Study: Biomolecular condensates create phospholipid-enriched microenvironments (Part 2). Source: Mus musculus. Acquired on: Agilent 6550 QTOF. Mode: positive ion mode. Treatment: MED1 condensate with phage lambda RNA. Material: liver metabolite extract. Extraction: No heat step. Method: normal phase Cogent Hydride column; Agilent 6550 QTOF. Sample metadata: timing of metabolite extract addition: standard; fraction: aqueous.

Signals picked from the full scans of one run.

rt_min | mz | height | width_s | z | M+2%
1.57 | 413.4 | 1.5e4 | 13 | - | -
1.57 | 291.2 | 1.5e4 | 12 | - | -
1.57 | 309.3 | 1.4e4 | 12 | - | -
1.57 | 115.1 | 1.4e4 | 14 | - | -
1.57 | 737.6 | 1.4e4 | 4 | - | -
1.57 | 381.4 | 1.4e4 | 13 | - | -
1.57 | 171.1 | 1.4e4 | 14 | - | -
1.57 | 99.0 | 1.4e4 | 11 | - | -
1.57 | 304.2 | 1.3e4 | 8 | - | -
1.57 | 202.1 | 1.3e4 | 12 | - | -
1.57 | 409.4 | 1.2e4 | 12 | - | -
1.57 | 218.1 | 1.2e4 | 9 | - | -
1.57 | 177.1 | 1.2e4 | 8 | - | -
1.57 | 278.2 | 1.2e4 | 6 | - | -
1.57 | 93.1 | 1.2e4 | 7 | - | -
1.57 | 153.1 | 1.2e4 | 10 | - | -
1.57 | 101.1 | 1.1e4 | 12 | - | -
1.57 | 398.3 | 1.1e4 | 10 | - | -
1.57 | 185.2 | 1.1e4 | 13 | - | -
1.57 | 169.1 | 1.1e4 | 12 | - | -
1.57 | 127.1 | 9.5e3 | 9 | - | -
1.59 | 296.3 | 3.5e4 | 6 | - | -
1.59 | 225.2 | 3.3e4 | 13 | - | -
1.59 | 258.2 | 3.2e4 | 13 | - | -
1.59 | 300.3 | 3.0e4 | 10 | - | -
1.59 | 325.3 | 2.9e4 | 13 | - | -
1.59 | 276.2 | 2.9e4 | 8 | - | -
1.59 | 169.1 | 2.8e4 | 13 | - | -
1.59 | 300.3 | 2.7e4 | 8 | - | -
1.59 | 197.1 | 2.7e4 | 13 | - | -
1.59 | 179.1 | 2.4e4 | 8 | - | -
1.59 | 316.2 | 2.3e4 | 8 | - | -
1.59 | 381.3 | 2.3e4 | 12 | - | -
1.59 | 367.3 | 2.0e4 | 14 | - | -
1.59 | 263.2 | 1.9e4 | 12 | - | -
1.59 | 309.2 | 1.9e4 | 12 | - | -
1.59 | 414.4 | 1.9e4 | 13 | - | -
1.59 | 399.3 | 1.8e4 | 14 | - | -
1.59 | 286.3 | 1.8e4 | 6 | - | -
1.59 | 260.2 | 1.7e4 | 13 | - | -
